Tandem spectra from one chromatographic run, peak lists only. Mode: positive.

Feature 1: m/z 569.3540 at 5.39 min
95.052 = 9
109.071 = 12
111.048 = 17
113.064 = 9
126.095 = 14
131.073 = 14
133.090 = 100
134.098 = 10
135.074 = 8
137.062 = 19
155.075 = 14
162.070 = 9
166.088 = 13
168.108 = 13
173.094 = 9
175.104 = 15
177.118 = 61
180.108 = 53
195.131 = 16
197.131 = 9
199.101 = 14
213.166 = 10
221.144 = 11
239.156 = 12
243.125 = 9
256.084 = 8
257.142 = 9
271.148 = 8
283.181 = 9
285.139 = 8
287.156 = 9
293.199 = 15
317.197 = 8
371.241 = 10
419.233 = 9
567.290 = 8

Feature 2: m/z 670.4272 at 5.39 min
96.090 = 15
124.082 = 18
125.085 = 16
126.099 = 19
133.090 = 81
146.096 = 19
168.107 = 27
177.116 = 32
180.106 = 100
181.118 = 18
201.099 = 15
221.147 = 19
247.077 = 19
280.134 = 16
290.108 = 17
324.115 = 17
344.187 = 19
379.165 = 17
385.241 = 16
400.201 = 20
416.152 = 17
421.183 = 19
466.146 = 17
470.269 = 15
479.191 = 18
485.193 = 18
497.211 = 16
498.671 = 24
510.195 = 19
525.313 = 18
528.186 = 17
533.272 = 16
649.351 = 19
667.315 = 20
668.338 = 17
668.391 = 16

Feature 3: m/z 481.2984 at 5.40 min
109.105 = 26
133.106 = 26
145.107 = 41
157.107 = 34
159.122 = 30
161.138 = 37
171.123 = 44
173.139 = 50
183.122 = 25
187.156 = 52
199.119 = 28
203.149 = 25
213.134 = 30
227.149 = 40
233.161 = 34
239.150 = 28
241.167 = 31
243.146 = 66
255.185 = 26
257.162 = 26
259.179 = 35
273.193 = 29
283.182 = 26
297.232 = 32
303.169 = 41
309.197 = 60
315.245 = 100
325.229 = 33
327.207 = 49
339.243 = 50
341.222 = 31
351.208 = 33
369.220 = 32
375.266 = 39
385.252 = 41
387.232 = 32

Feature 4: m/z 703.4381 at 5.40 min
102.070 = 13
115.081 = 4
124.085 = 10
131.075 = 9
133.090 = 100
134.094 = 9
135.107 = 4
144.083 = 50
155.104 = 10
166.096 = 31
168.108 = 6
175.102 = 6
177.119 = 71
178.122 = 12
180.107 = 8
188.112 = 16
189.111 = 5
199.104 = 5
199.135 = 7
210.119 = 7
221.147 = 20
265.175 = 9
283.185 = 4
287.155 = 5
303.144 = 5
393.231 = 4
463.277 = 6
525.313 = 4
569.331 = 4
595.363 = 4
611.342 = 4
655.381 = 4
701.414 = 4

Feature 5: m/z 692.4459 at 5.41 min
102.072 = 32
110.079 = 4
111.078 = 5
117.094 = 6
120.083 = 4
124.086 = 16
126.095 = 4
131.075 = 8
133.091 = 100
134.095 = 5
144.079 = 5
146.099 = 17
155.105 = 27
159.106 = 4
166.091 = 4
168.107 = 9
177.118 = 51
178.121 = 7
180.108 = 29
199.135 = 9
205.054 = 4
221.144 = 12
226.085 = 4
239.153 = 4
277.162 = 5
293.199 = 5
301.149 = 4
332.121 = 4
359.169 = 4
363.173 = 4
403.226 = 4
431.200 = 10
433.202 = 4
689.909 = 4
690.368 = 4
690.891 = 4

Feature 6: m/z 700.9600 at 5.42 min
102.070 = 8
113.065 = 7
115.075 = 6
124.085 = 14
125.068 = 6
126.097 = 7
133.091 = 72
134.095 = 10
144.081 = 34
146.100 = 7
155.105 = 30
166.096 = 27
168.107 = 16
175.100 = 9
177.118 = 100
180.108 = 30
188.109 = 8
199.105 = 13
210.125 = 10
221.147 = 18
271.116 = 6
283.182 = 10
302.125 = 6
331.188 = 6
348.134 = 7
368.151 = 6
435.232 = 7
469.275 = 6
473.228 = 6
578.357 = 6
594.368 = 12
595.357 = 8
611.349 = 12
640.387 = 6
683.402 = 7
699.403 = 7

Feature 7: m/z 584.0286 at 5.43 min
99.048 = 12
109.078 = 11
113.065 = 24
122.100 = 12
133.090 = 100
137.062 = 14
155.072 = 17
156.077 = 17
166.090 = 21
167.103 = 13
168.106 = 21
177.117 = 29
180.107 = 70
195.129 = 13
217.132 = 11
221.149 = 15
239.087 = 11
239.155 = 13
269.130 = 12
283.185 = 13
292.172 = 28
295.084 = 21
331.174 = 11
331.210 = 25
332.212 = 18
351.131 = 13
371.237 = 12
393.217 = 13
456.298 = 67
457.302 = 25
514.274 = 12
525.315 = 19
569.328 = 13
581.260 = 12
581.385 = 41
582.392 = 19

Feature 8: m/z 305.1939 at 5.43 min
58.956 = 4
91.068 = 4
93.074 = 4
109.090 = 4
111.986 = 4
119.096 = 6
120.084 = 18
121.092 = 7
122.067 = 4
122.107 = 8
123.050 = 6
124.077 = 12
126.093 = 6
130.082 = 4
133.090 = 5
134.098 = 6
136.080 = 6
138.095 = 16
138.153 = 4
144.094 = 4
145.104 = 5
155.092 = 10
162.095 = 8
166.091 = 6
169.022 = 4
170.084 = 6
173.115 = 4
180.106 = 100
181.111 = 12
182.086 = 7
239.181 = 5
245.171 = 5
252.066 = 6
258.158 = 5
271.092 = 4
290.220 = 11

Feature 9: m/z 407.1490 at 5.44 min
121.071 = 14
137.070 = 10
147.124 = 9
152.074 = 19
158.107 = 9
167.094 = 11
168.104 = 18
176.120 = 9
180.107 = 40
184.068 = 9
188.079 = 11
197.138 = 11
238.080 = 10
258.039 = 30
259.041 = 15
260.034 = 16
268.069 = 10
273.160 = 11
274.157 = 13
282.143 = 11
283.183 = 14
286.036 = 100
287.037 = 30
288.032 = 32
295.054 = 11
300.193 = 11
314.155 = 10
316.125 = 16
318.062 = 22
335.146 = 10
346.096 = 16
347.117 = 11
354.185 = 12
355.282 = 9
360.184 = 10
392.163 = 12

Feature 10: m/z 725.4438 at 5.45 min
102.072 = 7
113.063 = 4
117.096 = 5
124.084 = 15
126.094 = 5
131.072 = 6
133.089 = 100
134.092 = 11
144.079 = 35
146.099 = 7
155.103 = 6
166.094 = 33
168.107 = 7
175.101 = 7
177.116 = 61
178.118 = 8
180.105 = 17
188.106 = 15
199.135 = 10
210.119 = 10
219.133 = 4
221.143 = 27
222.144 = 4
303.149 = 4
303.191 = 5
309.197 = 5
331.180 = 5
375.204 = 5
435.231 = 6
474.231 = 5
595.353 = 7
599.329 = 9
722.422 = 5

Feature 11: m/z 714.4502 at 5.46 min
102.071 = 26
111.076 = 7
113.065 = 6
117.057 = 7
117.095 = 10
124.083 = 15
126.094 = 7
130.092 = 5
132.085 = 6
133.090 = 100
134.093 = 6
137.065 = 6
146.097 = 12
155.103 = 22
162.120 = 5
168.109 = 8
173.079 = 5
175.096 = 7
177.116 = 54
180.106 = 32
181.110 = 15
199.104 = 6
199.134 = 6
251.086 = 13
263.162 = 7
283.181 = 6
293.196 = 10
327.214 = 5
345.153 = 6
353.075 = 6
377.171 = 6
413.201 = 6
419.230 = 6
447.161 = 6
494.275 = 5
712.400 = 9

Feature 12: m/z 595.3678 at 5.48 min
166.091 = 6
180.106 = 3
343.174 = 3
344.182 = 8
345.192 = 59
346.194 = 12
470.280 = 100
471.282 = 24
472.284 = 4
595.368 = 54

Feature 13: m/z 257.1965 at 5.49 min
89.077 = 8
105.072 = 15
110.071 = 9
115.064 = 8
116.059 = 12
128.062 = 11
129.078 = 8
133.102 = 13
133.947 = 9
137.086 = 8
141.072 = 13
142.081 = 12
143.088 = 18
144.097 = 9
152.066 = 24
157.108 = 11
159.119 = 21
160.124 = 15
165.073 = 49
166.084 = 15
167.089 = 100
168.094 = 32
168.201 = 8
169.108 = 11
181.111 = 13
182.118 = 8
183.036 = 9
183.115 = 10
185.101 = 17
194.084 = 8
199.157 = 15
200.155 = 11
201.174 = 8
213.097 = 13
229.211 = 8
239.179 = 10

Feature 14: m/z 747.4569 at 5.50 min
89.063 = 6
102.070 = 11
117.091 = 8
122.064 = 9
124.084 = 8
131.073 = 10
133.089 = 100
134.094 = 12
137.065 = 5
144.079 = 60
155.104 = 6
166.092 = 33
175.100 = 8
177.117 = 89
178.121 = 9
179.126 = 5
180.107 = 26
188.106 = 20
192.105 = 6
195.127 = 6
199.099 = 7
199.131 = 6
210.122 = 10
219.128 = 7
221.141 = 22
239.153 = 5
265.170 = 9
287.153 = 7
293.190 = 5
312.121 = 6
345.182 = 6
419.230 = 5
435.227 = 6
569.336 = 6
701.403 = 6
745.430 = 5

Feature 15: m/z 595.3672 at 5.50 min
126.095 = 4
166.091 = 6
180.107 = 3
343.174 = 3
344.182 = 9
345.192 = 69
346.194 = 14
470.280 = 100
471.282 = 25
472.283 = 4
595.367 = 52

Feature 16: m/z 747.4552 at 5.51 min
102.070 = 16
113.063 = 15
126.096 = 22
133.089 = 100
134.091 = 15
144.079 = 41
150.096 = 18
155.083 = 15
155.101 = 22
166.094 = 56
168.107 = 15
175.099 = 14
177.118 = 59
180.106 = 91
181.061 = 16
196.092 = 15
210.113 = 20
219.130 = 16
221.142 = 22
232.137 = 14
275.176 = 22
276.088 = 19
283.058 = 16
293.193 = 21
303.179 = 15
333.157 = 19
357.189 = 14
390.200 = 14
393.228 = 20
439.154 = 14
551.321 = 15
647.267 = 14
655.796 = 14
743.930 = 14
744.419 = 22
745.434 = 17

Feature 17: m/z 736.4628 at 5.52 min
102.070 = 21
110.075 = 15
117.093 = 17
120.080 = 15
124.082 = 24
131.078 = 17
133.088 = 77
155.075 = 18
155.106 = 14
166.092 = 13
168.106 = 30
177.118 = 25
180.105 = 100
181.056 = 15
181.106 = 21
221.142 = 21
244.108 = 13
265.165 = 13
272.132 = 14
275.181 = 21
291.181 = 17
293.195 = 14
299.140 = 12
301.160 = 15
303.184 = 21
305.191 = 15
307.137 = 24
323.154 = 14
326.158 = 14
335.201 = 12
385.155 = 13
432.218 = 13
432.247 = 21
435.143 = 13
446.165 = 27
449.220 = 12

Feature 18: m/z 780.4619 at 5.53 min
122.068 = 2
131.074 = 3
133.089 = 19
134.093 = 3
144.080 = 12
166.094 = 7
168.106 = 2
177.115 = 12
178.121 = 2
180.107 = 12
188.108 = 5
210.121 = 4
221.142 = 4
232.134 = 3
259.125 = 1
265.174 = 1
287.152 = 1
289.171 = 2
291.178 = 1
293.189 = 2
303.178 = 1
304.131 = 2
305.195 = 2
331.180 = 2
375.208 = 2
419.240 = 2
463.265 = 2
471.186 = 1
474.227 = 2
644.318 = 1
745.440 = 3
777.451 = 5
777.957 = 5
778.457 = 3
780.462 = 100

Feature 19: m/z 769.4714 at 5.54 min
102.073 = 13
113.065 = 9
117.097 = 9
131.076 = 8
133.090 = 100
134.092 = 14
144.080 = 60
146.103 = 8
155.078 = 9
155.103 = 14
157.084 = 9
166.093 = 33
177.117 = 87
178.122 = 8
180.105 = 45
188.107 = 29
207.067 = 9
210.121 = 19
221.143 = 17
259.123 = 8
265.170 = 11
283.182 = 9
287.151 = 8
293.191 = 8
303.175 = 11
331.176 = 7
347.179 = 7
349.159 = 6
375.213 = 7
419.238 = 14
420.238 = 7
569.332 = 8
595.351 = 8
745.450 = 7
766.457 = 7
767.368 = 9

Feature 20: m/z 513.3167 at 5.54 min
102.070 = 62
108.084 = 12
110.073 = 12
124.084 = 45
133.089 = 86
134.094 = 13
137.066 = 12
144.082 = 22
146.099 = 21
155.098 = 14
166.092 = 18
168.108 = 22
175.102 = 11
177.115 = 67
180.106 = 100
181.109 = 26
188.081 = 13
190.124 = 13
213.127 = 11
292.116 = 10
292.149 = 11
293.190 = 10
305.166 = 16
330.168 = 11
349.193 = 16
375.216 = 15
386.134 = 10
388.189 = 27
393.222 = 11
397.209 = 10
427.234 = 13
437.251 = 15
438.253 = 10
463.257 = 11
481.272 = 13
511.609 = 13

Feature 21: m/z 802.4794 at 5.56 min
122.068 = 2
131.075 = 2
133.090 = 15
144.080 = 10
166.094 = 10
168.107 = 1
175.100 = 1
177.118 = 11
178.121 = 2
180.108 = 4
181.056 = 2
188.108 = 7
199.101 = 1
210.123 = 3
221.144 = 3
232.135 = 2
243.131 = 1
254.153 = 2
265.174 = 2
293.197 = 1
331.182 = 1
334.188 = 2
657.390 = 1
745.446 = 1
799.473 = 5
799.973 = 5
800.490 = 4
800.975 = 2
802.480 = 100

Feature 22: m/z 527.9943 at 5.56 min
102.071 = 35
124.084 = 30
131.074 = 10
133.090 = 100
134.093 = 7
144.082 = 29
146.098 = 15
155.103 = 15
166.095 = 13
168.111 = 11
175.103 = 4
177.118 = 63
178.120 = 6
180.107 = 8
188.110 = 5
190.123 = 4
193.117 = 4
199.133 = 5
221.145 = 17
222.145 = 4
261.137 = 4
265.175 = 4
295.149 = 4
305.169 = 7
331.180 = 4
349.194 = 10
350.199 = 5
375.209 = 4
393.224 = 10
419.234 = 4
437.249 = 8
481.276 = 11
482.279 = 4
525.309 = 8
526.304 = 5

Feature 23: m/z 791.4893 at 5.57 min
102.074 = 11
111.077 = 5
113.064 = 12
117.095 = 7
124.088 = 7
129.111 = 5
131.075 = 9
133.090 = 100
134.093 = 12
144.081 = 51
146.102 = 6
155.077 = 6
155.102 = 19
166.096 = 38
168.106 = 9
175.103 = 10
177.118 = 67
178.121 = 11
180.105 = 25
181.055 = 7
181.108 = 8
188.110 = 25
210.122 = 17
221.143 = 29
232.137 = 12
254.149 = 5
265.168 = 7
287.156 = 6
303.183 = 6
305.191 = 6
331.184 = 6
353.237 = 6
375.207 = 10
525.300 = 12
569.333 = 6
613.358 = 6

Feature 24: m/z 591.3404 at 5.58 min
180.109 = 4
299.186 = 100
300.190 = 26
301.194 = 4
343.178 = 11
344.186 = 22
345.193 = 44
422.258 = 4
423.266 = 5
466.252 = 3
467.257 = 4
468.265 = 6
469.274 = 5
470.283 = 52
591.341 = 14

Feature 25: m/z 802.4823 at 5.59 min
102.071 = 23
112.052 = 6
113.065 = 7
115.079 = 10
117.094 = 9
120.086 = 6
124.086 = 34
131.074 = 10
133.090 = 100
134.092 = 8
144.083 = 13
146.099 = 27
155.076 = 17
155.103 = 33
159.109 = 8
166.094 = 18
168.108 = 12
177.118 = 80
178.121 = 10
180.109 = 25
188.113 = 7
195.117 = 6
199.104 = 6
201.125 = 8
219.133 = 8
221.147 = 21
293.192 = 6
303.186 = 6
305.199 = 8
343.182 = 6
386.219 = 10
511.310 = 10
678.410 = 10
799.993 = 7
800.461 = 11
802.483 = 88

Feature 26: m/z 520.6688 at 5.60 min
102.069 = 45
124.084 = 36
126.095 = 36
131.069 = 20
133.090 = 100
138.038 = 19
144.079 = 18
145.104 = 18
146.097 = 18
149.065 = 17
152.070 = 17
152.096 = 20
155.110 = 26
166.094 = 20
168.109 = 43
177.117 = 37
180.107 = 53
181.063 = 23
181.111 = 22
188.081 = 20
214.135 = 27
217.103 = 20
220.105 = 17
253.095 = 20
272.159 = 33
273.165 = 35
293.193 = 27
304.169 = 17
325.127 = 17
341.108 = 17
343.181 = 20
344.188 = 18
381.161 = 18
404.211 = 18
445.199 = 18
518.233 = 25

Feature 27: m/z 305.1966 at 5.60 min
98.102 = 7
108.084 = 9
117.073 = 10
120.081 = 16
121.092 = 9
122.100 = 10
122.124 = 7
124.080 = 8
124.103 = 7
126.095 = 8
127.102 = 7
129.075 = 9
137.073 = 7
138.099 = 17
145.107 = 7
146.065 = 8
162.099 = 9
167.101 = 9
175.159 = 8
180.107 = 100
181.111 = 12
182.125 = 15
185.133 = 7
199.156 = 6
211.083 = 9
220.881 = 6
222.123 = 6
228.149 = 8
241.155 = 10
245.174 = 9
247.090 = 6
247.190 = 8
273.208 = 6
274.142 = 6
287.150 = 8
287.944 = 6

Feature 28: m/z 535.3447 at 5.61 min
89.064 = 4
102.072 = 66
108.085 = 4
111.076 = 6
113.065 = 4
115.078 = 4
117.093 = 6
120.084 = 6
124.085 = 44
126.093 = 4
131.077 = 4
133.090 = 100
134.093 = 8
137.067 = 4
144.083 = 6
146.098 = 17
149.063 = 5
155.103 = 14
159.105 = 5
164.112 = 3
167.095 = 3
168.110 = 9
175.102 = 10
177.118 = 42
178.122 = 4
180.108 = 17
181.110 = 4
199.131 = 4
210.124 = 4
213.130 = 4
219.128 = 4
221.143 = 5
248.100 = 3
299.141 = 3
303.179 = 3
475.284 = 3

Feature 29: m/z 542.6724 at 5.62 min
102.071 = 59
117.098 = 6
124.084 = 44
131.075 = 9
133.090 = 100
144.082 = 36
146.098 = 29
155.104 = 18
166.095 = 14
168.111 = 12
177.118 = 73
178.117 = 13
180.107 = 28
180.134 = 7
181.074 = 7
190.127 = 7
221.144 = 14
243.128 = 7
261.130 = 6
265.167 = 7
287.155 = 11
297.128 = 6
298.178 = 7
331.178 = 7
347.177 = 6
349.194 = 16
391.215 = 7
393.223 = 11
419.233 = 12
421.251 = 13
437.253 = 9
463.280 = 7
481.273 = 10
523.275 = 6
525.305 = 11
526.309 = 9

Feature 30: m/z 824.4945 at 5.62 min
113.062 = 3
124.084 = 5
129.107 = 5
133.091 = 22
134.093 = 3
135.106 = 3
136.081 = 3
144.081 = 14
155.077 = 4
155.105 = 3
166.096 = 14
168.108 = 5
173.134 = 4
175.103 = 3
177.118 = 16
180.108 = 10
188.109 = 4
199.099 = 3
210.123 = 3
221.147 = 5
232.137 = 3
258.115 = 3
276.170 = 3
293.193 = 4
303.182 = 3
305.200 = 3
415.260 = 3
419.228 = 3
437.252 = 3
454.275 = 3
701.427 = 3
745.447 = 3
821.990 = 7
822.352 = 3
822.493 = 3
824.497 = 100

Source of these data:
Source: Homo sapiens
Instrument: maXis
Study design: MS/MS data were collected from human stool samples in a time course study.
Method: maXis instrument, MS/MS
Material: stool
Project: Human Stool Study from Human Stool
